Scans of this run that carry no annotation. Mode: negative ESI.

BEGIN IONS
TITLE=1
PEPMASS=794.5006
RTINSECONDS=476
87.0081 2
140.0099 2
170.0440 2
192.2116 2
196.0364 1
221.1155 2
255.2342 7
256.2370 3
283.2662 4
290.0875 23
291.0973 2
315.1953 2
341.2121 2
351.2180 4
359.2231 12
360.2289 5
361.2352 2
375.2182 4
377.2331 2
379.2486 2
403.2659 1
436.2824 4
437.2664 3
437.2917 2
452.2774 2
462.3013 4
480.3105 2
581.1832 9
582.1857 3
618.5846 3
638.3857 2
679.4035 2
709.4446 2
778.5023 2
780.5224 1
794.5005 100
END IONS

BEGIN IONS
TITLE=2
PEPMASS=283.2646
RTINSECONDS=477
116.9293 1
126.9046 6
133.0675 1
181.1573 1
189.8877 1
197.0407 1
211.2031 1
243.1567 1
267.0797 1
268.0834 1
283.2643 100
END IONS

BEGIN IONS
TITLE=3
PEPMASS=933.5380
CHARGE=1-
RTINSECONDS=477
96.9599 1
96.9693 1
152.9963 1
221.1197 1
241.0126 2
419.2557 1
524.9151 1
525.1006 1
538.9224 1
582.6800 1
599.3307 1
638.2698 1
639.1631 1
724.3850 1
789.4207 6
790.4222 4
791.4282 1
792.4302 1
803.4373 14
804.4410 7
805.4435 2
806.4338 1
833.4553 1
846.1450 1
858.5555 2
859.5606 3
860.5587 1
873.5031 1
874.5340 1
875.5174 1
914.5133 1
915.5219 4
916.5286 2
917.5280 1
918.4212 2
933.5375 100
END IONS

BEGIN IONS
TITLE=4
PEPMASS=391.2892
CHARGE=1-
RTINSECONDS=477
97.0301 10
116.9303 16
119.1476 13
122.1216 10
124.9306 10
125.0277 18
155.1452 10
164.2080 10
166.0985 12
186.0586 14
188.0780 11
199.7801 15
220.8770 12
239.2350 23
255.2335 91
256.2412 39
259.0714 21
263.2355 10
272.8568 12
273.0135 9
309.2828 9
313.1677 11
313.2572 72
314.2578 50
330.0809 14
331.2689 100
333.2829 16
334.2679 13
335.1985 9
335.2987 11
347.0474 17
348.2882 18
364.3574 18
371.1587 9
371.3812 11
376.0480 15
END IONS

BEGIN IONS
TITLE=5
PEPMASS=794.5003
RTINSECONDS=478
152.9951 2
223.9317 2
233.1551 3
255.2325 7
256.2348 3
281.2479 2
282.2507 2
283.2638 4
290.0893 15
291.0888 3
315.2011 2
335.2226 2
351.2176 6
359.2240 10
360.2283 4
375.2193 6
376.2265 2
379.2485 2
401.2450 2
419.2576 4
436.2861 7
437.2724 4
438.2931 2
452.2756 3
462.2995 5
465.4902 2
581.1840 6
582.1851 2
618.5764 2
695.4106 2
709.4516 2
776.4888 4
777.4928 3
778.4658 2
778.5074 3
794.5003 100
END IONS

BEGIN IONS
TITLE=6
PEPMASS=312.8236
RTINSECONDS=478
126.9045 100
126.9669 1
126.9810 2
199.0305 2
211.0308 1
227.0618 2
229.0401 1
255.2330 1
271.0515 11
272.0555 1
END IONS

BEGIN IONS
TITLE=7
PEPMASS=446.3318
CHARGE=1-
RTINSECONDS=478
283.7552 1
357.2672 1
380.3534 1
446.3323 100
END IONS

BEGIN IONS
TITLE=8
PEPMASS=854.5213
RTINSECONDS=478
121.0665 2
140.0105 3
195.1016 2
196.0383 3
209.1180 3
259.1341 3
283.2649 20
284.2690 3
353.1737 2
355.1952 2
391.2125 4
393.2298 4
395.2447 2
404.2651 2
407.2466 2
419.2585 2
437.2694 3
464.3160 6
469.4550 2
476.7207 2
480.3120 13
481.3152 4
618.5807 4
770.4681 3
771.4807 5
798.6497 25
818.5075 2
821.5360 2
835.5219 4
836.5096 15
836.6398 2
837.5172 8
838.5214 6
839.5340 3
840.5511 3
854.5222 100
END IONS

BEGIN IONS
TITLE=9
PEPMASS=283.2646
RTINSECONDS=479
100.0041 1
126.9036 5
157.0392 1
179.0918 1
190.8059 1
201.0223 1
203.0202 1
267.0769 1
268.0837 1
269.0953 1
283.2645 100
END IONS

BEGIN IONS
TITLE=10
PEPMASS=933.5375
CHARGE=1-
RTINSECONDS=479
241.0113 1
283.2670 1
351.2171 1
419.2579 2
420.2660 1
438.2669 1
479.1386 1
581.3031 1
599.3241 1
760.7760 1
789.4238 4
790.4255 2
791.3391 1
803.4373 7
804.4385 3
805.4351 1
833.4452 1
858.5546 1
860.5669 1
861.5729 1
914.5123 2
915.5238 2
916.5214 1
916.5842 1
917.5367 1
917.5854 1
918.4264 1
933.5382 100
END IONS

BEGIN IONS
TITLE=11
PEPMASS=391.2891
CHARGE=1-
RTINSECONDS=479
97.0612 6
125.0612 9
127.0515 11
153.9695 6
180.9447 6
191.0364 10
211.0151 8
211.2027 20
214.9266 12
216.0869 6
217.0020 11
218.7519 6
235.2944 10
251.1747 7
254.0454 14
255.2332 85
256.2369 21
262.1304 8
271.8014 7
273.0735 8
276.7373 8
278.0759 6
297.2750 13
305.8491 6
313.6751 10
319.0909 12
322.0350 13
328.0455 13
331.2683 100
332.2703 9
333.0711 12
335.9636 6
362.0382 6
374.1766 6
377.3064 8
381.8567 7
END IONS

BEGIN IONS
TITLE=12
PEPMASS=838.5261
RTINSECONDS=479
127.0768 1
163.0765 1
193.1217 1
223.0971 1
261.1475 1
283.2641 10
284.2675 2
339.1942 1
357.2087 1
375.2176 8
376.2207 2
377.2359 4
391.2142 2
392.2164 1
393.2285 1
403.2631 1
419.2552 1
437.2700 1
462.3004 1
464.3158 5
465.3226 1
478.2908 1
480.3125 3
481.3127 1
554.2544 1
710.4359 1
753.4795 2
754.4772 2
755.4895 9
766.5039 1
782.6493 1
802.5047 1
820.5127 3
821.5249 1
822.5303 1
838.5261 100
END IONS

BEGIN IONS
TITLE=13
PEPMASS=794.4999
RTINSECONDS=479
152.9959 3
163.1136 2
221.1183 2
255.2081 2
255.2335 13
256.2354 3
272.0795 2
281.2481 2
283.2617 5
290.0871 10
331.1929 2
335.2205 3
351.2183 4
359.2244 16
360.2254 4
375.2188 4
376.2247 2
436.2871 3
437.2724 4
444.6798 2
450.9344 2
462.2969 4
462.6630 2
480.3084 3
563.3237 1
581.1841 7
582.1950 2
618.5842 3
694.4065 3
710.4499 2
720.5458 2
776.4872 5
777.4878 2
778.5038 4
780.5128 3
794.4997 100
END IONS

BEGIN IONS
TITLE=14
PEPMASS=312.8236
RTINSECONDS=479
126.9047 100
126.9712 1
126.9811 1
199.0305 2
227.0613 3
255.2349 1
271.0514 10
END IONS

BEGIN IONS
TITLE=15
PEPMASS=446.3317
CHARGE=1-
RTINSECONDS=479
112.0406 1
124.0049 1
202.0849 1
216.0390 1
225.0094 1
278.2533 1
288.2423 1
292.2732 1
313.2548 1
318.1348 1
338.3450 1
358.0607 1
403.3578 1
446.3319 100
END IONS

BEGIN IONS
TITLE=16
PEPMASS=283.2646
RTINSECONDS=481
78.9579 1
96.0091 1
126.9043 5
138.9420 1
141.0249 1
141.1263 1
177.0546 1
201.0268 1
207.0765 1
212.0759 1
213.0586 1
216.9275 1
219.8484 1
223.0264 1
225.1513 1
227.1949 1
241.0485 1
265.2549 2
267.0769 2
268.0857 1
269.0885 1
283.2646 100
END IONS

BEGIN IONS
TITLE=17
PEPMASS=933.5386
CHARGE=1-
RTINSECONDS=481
96.9599 1
241.0112 2
242.0192 1
297.0410 1
333.2118 1
351.2199 1
420.2592 1
486.0183 1
487.2082 1
531.7291 1
546.2173 1
581.3084 1
618.2867 1
763.4039 1
789.4186 4
790.4246 2
791.4382 1
803.4379 10
804.4443 5
805.4497 2
831.4284 1
833.4464 1
858.5545 1
859.5527 1
860.5669 1
914.5134 1
915.5112 1
915.5332 1
916.5290 1
918.4252 1
933.5370 100
END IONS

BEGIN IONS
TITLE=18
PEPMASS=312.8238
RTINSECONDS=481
126.9046 100
126.9811 1
173.9982 1
199.0303 3
227.0622 3
229.0409 2
255.2330 2
271.0516 8
END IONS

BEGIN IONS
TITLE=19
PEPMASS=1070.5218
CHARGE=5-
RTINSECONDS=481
168.0671 1
176.2836 2
272.0775 6
273.0796 1
290.0881 100
290.1867 2
291.0916 15
292.0983 2
332.1008 20
333.1012 4
579.2088 4
581.1872 4
623.1933 3
624.1895 3
625.2072 3
903.4734 7
903.9673 11
904.4509 2
924.4747 13
924.9743 10
925.4785 4
925.9707 2
1049.5377 2
1050.0284 2
1061.0085 3
1061.5244 3
1070.5236 36
1072.0245 4
1072.5233 5
1072.6383 2
1072.8108 1
1073.5323 5
1073.6611 3
1074.0172 4
1074.4100 3
1074.5068 2
END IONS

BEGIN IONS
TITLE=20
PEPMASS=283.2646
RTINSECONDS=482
99.0084 1
106.0290 1
108.0449 1
109.0375 1
111.0412 1
118.0282 1
126.9054 7
149.0331 1
150.0127 1
151.0455 1
153.1295 1
155.1085 1
165.8821 1
167.9588 1
178.9952 1
181.0605 1
197.1913 1
210.0599 1
212.9604 1
223.0299 3
225.1092 1
234.0580 1
239.9524 1
241.1154 1
242.0020 1
253.8098 1
255.0705 1
265.2511 2
267.0813 3
268.0875 2
283.2644 100
END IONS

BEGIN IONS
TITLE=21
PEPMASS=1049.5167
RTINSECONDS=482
87.0082 1
290.0882 100
290.1856 2
290.2037 1
291.0913 14
292.0918 3
537.1945 2
581.1842 10
582.1891 4
903.4660 17
903.9668 19
904.4705 11
904.9696 4
905.4731 1
1027.0173 1
1027.5194 2
1040.0085 2
1040.5146 3
1041.0084 2
1049.5170 53
END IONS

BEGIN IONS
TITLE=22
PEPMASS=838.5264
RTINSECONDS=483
152.9951 1
175.1142 1
205.1263 1
245.1557 1
255.2328 1
281.2464 1
283.2639 13
284.2669 2
339.1977 1
375.2203 7
376.2250 1
377.2304 3
391.2139 2
392.2122 1
419.2572 3
437.2658 2
462.2988 1
464.3151 5
465.3171 1
477.3507 1
480.3089 4
481.3124 1
518.3104 1
751.4620 1
753.4754 3
754.4815 1
755.4882 16
819.5087 1
820.5187 4
821.4339 1
821.5187 2
822.4998 1
822.5333 2
823.5083 1
823.5411 1
838.5255 100
END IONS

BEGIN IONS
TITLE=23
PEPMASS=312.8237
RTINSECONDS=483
126.9045 100
126.9809 1
172.0201 1
173.9982 1
199.0307 3
227.0614 4
229.0416 2
255.2327 2
271.0510 12
272.0543 2
END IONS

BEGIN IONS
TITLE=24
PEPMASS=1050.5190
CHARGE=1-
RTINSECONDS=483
87.0083 2
272.0748 2
290.0884 100
290.1837 2
290.2037 1
291.0911 22
292.0924 5
537.1969 2
581.1842 11
582.1875 5
583.1888 3
861.6270 1
903.4672 4
903.9699 22
904.4712 19
904.9733 10
905.4723 2
1027.5121 1
1028.0327 2
1040.5146 2
1041.0139 3
1041.5031 1
1042.0139 1
1050.5208 30
END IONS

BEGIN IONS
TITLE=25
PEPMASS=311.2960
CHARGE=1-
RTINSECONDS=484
126.9046 100
126.9814 1
172.0179 2
173.9978 1
183.0120 2
199.0301 3
227.0618 4
229.0415 3
255.2317 1
271.0514 14
311.2961 84
END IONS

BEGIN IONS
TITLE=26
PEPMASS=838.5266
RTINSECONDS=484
140.0123 1
221.1163 1
281.2494 1
283.2646 11
284.2682 1
295.2061 1
339.1968 1
357.2063 1
359.2247 1
375.2176 6
376.2191 2
377.2320 4
378.2353 1
391.2156 2
393.2282 1
395.2423 1
403.2625 1
419.2583 4
437.2695 2
462.2958 1
464.3165 4
465.3187 2
480.3105 6
481.3140 2
696.4313 1
751.5338 1
753.4716 3
754.4814 1
755.4909 13
766.5071 1
819.5052 1
820.5138 4
821.5161 2
822.5249 4
823.5303 2
838.5258 100
END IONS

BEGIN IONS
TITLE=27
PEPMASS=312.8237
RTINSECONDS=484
126.9046 100
126.9687 2
126.9810 1
172.0196 2
174.0001 2
199.0301 5
211.0297 1
227.0627 4
229.0417 3
255.2326 3
271.0519 19
272.0554 2
END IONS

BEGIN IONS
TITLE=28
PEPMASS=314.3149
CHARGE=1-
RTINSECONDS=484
126.9049 5
172.0187 1
173.9987 3
176.0041 1
184.0190 1
185.0509 1
186.0204 1
199.0304 4
211.0278 1
227.0613 4
229.0406 3
255.2327 3
256.2363 1
257.0326 1
271.0515 22
272.0556 2
273.0552 1
296.3034 1
314.3147 100
END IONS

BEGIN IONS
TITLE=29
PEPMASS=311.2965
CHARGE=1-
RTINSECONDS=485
126.9046 89
126.9691 1
126.9814 1
173.9985 1
183.0120 2
199.0299 2
227.0622 2
229.0409 1
255.2344 1
271.0517 11
293.2853 1
311.2958 100
END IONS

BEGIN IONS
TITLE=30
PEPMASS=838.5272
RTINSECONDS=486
123.0814 1
152.9964 2
281.2492 1
283.2641 12
284.2669 2
339.1993 1
357.2049 1
359.2266 2
375.2179 7
376.2200 3
377.2329 3
378.2375 1
391.2114 1
392.2167 1
393.2281 1
395.2448 1
419.2564 5
437.2676 2
464.3154 5
465.3203 1
480.3110 7
481.3121 2
535.1460 1
554.2597 1
623.1939 1
753.4775 3
754.4768 1
755.4884 12
802.5009 1
819.5079 2
820.5141 4
821.5274 2
822.5338 1
823.5385 1
824.5546 1
838.5265 100
END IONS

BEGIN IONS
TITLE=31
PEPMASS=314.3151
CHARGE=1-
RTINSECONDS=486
91.0225 1
98.0261 1
126.9048 4
150.0192 1
158.0049 1
172.0186 2
173.9988 3
184.0194 1
185.0143 1
199.0301 6
200.0350 1
211.0322 1
212.0361 1
227.0616 8
228.0655 1
229.0423 5
230.0454 1
255.2313 2
256.0281 1
256.2377 1
271.0515 26
271.1439 1
272.0554 2
296.3040 1
314.3147 100
END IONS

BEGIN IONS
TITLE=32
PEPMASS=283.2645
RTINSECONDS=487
71.0268 1
92.0270 1
103.0577 1
123.9707 1
126.0185 1
126.9043 5
138.9470 1
150.0133 1
167.9587 1
174.0685 1
223.0288 3
223.1377 1
224.0313 1
225.2109 1
226.0380 1
241.2213 1
244.0558 1
255.0694 1
266.1775 1
267.0777 2
267.1043 1
269.0982 1
283.2645 100
END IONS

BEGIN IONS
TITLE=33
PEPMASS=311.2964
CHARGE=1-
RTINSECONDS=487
126.9046 100
126.9813 1
183.0107 1
199.0299 3
211.0307 1
227.0612 4
229.0418 1
271.0521 12
311.2958 85
END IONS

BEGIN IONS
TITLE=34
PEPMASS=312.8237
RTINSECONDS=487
126.9046 100
126.9809 1
172.0188 2
173.9988 2
199.0304 3
211.0276 1
227.0618 5
229.0415 2
255.2321 1
271.0513 13
272.0534 2
END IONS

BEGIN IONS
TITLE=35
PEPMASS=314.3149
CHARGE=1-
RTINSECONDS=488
126.9043 4
172.0198 3
173.9974 4
182.9976 1
184.0183 2
185.0153 1
185.0519 1
199.0307 9
200.0353 1
211.0283 2
212.0362 1
227.0617 7
228.0670 1
229.0411 4
243.0210 1
255.2336 2
257.0392 1
271.0517 31
272.0568 4
297.2423 1
314.3141 100
END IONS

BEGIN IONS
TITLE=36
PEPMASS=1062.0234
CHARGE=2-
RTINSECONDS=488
290.0884 100
290.1876 2
290.2046 1
291.0917 13
292.0940 3
537.1975 1
581.1846 12
582.1896 3
916.4750 17
916.9768 17
917.4774 9
917.9834 4
918.4870 2
1040.0164 1
1040.5258 2
1053.5146 2
1054.0151 2
1062.0214 35
1063.5269 23
1063.6954 1
1064.0292 9
1064.5325 3
1065.0291 2
1065.5227 2
END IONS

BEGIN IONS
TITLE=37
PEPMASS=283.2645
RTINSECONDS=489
97.0483 1
115.0396 1
118.0404 1
123.8621 1
126.9043 9
137.0397 1
142.9671 1
146.8971 1
169.0506 1
171.0582 1
178.9321 1
181.0133 1
187.0634 1
209.0538 1
223.0332 1
223.1468 1
226.0392 1
227.1510 1
237.2704 1
242.0033 1
256.1319 1
265.2523 1
267.0770 3
268.0948 2
270.0726 1
283.2643 100
END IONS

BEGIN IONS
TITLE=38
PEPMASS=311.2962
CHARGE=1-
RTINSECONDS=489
126.9046 100
126.9811 1
183.0122 3
184.0188 1
199.0299 3
227.0625 3
229.0415 2
255.2320 1
271.0514 10
311.2959 51
END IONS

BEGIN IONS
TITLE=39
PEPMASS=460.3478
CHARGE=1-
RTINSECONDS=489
460.3476 100
460.4462 1
460.4732 2
460.4944 1
460.5189 1
460.7161 1
END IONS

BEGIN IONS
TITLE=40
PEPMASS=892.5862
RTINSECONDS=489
891.5769 1
891.6467 3
892.5858 100
892.7073 1
892.7390 1
892.7778 1
892.8107 1
892.8420 1
892.9133 1
893.0178 1
END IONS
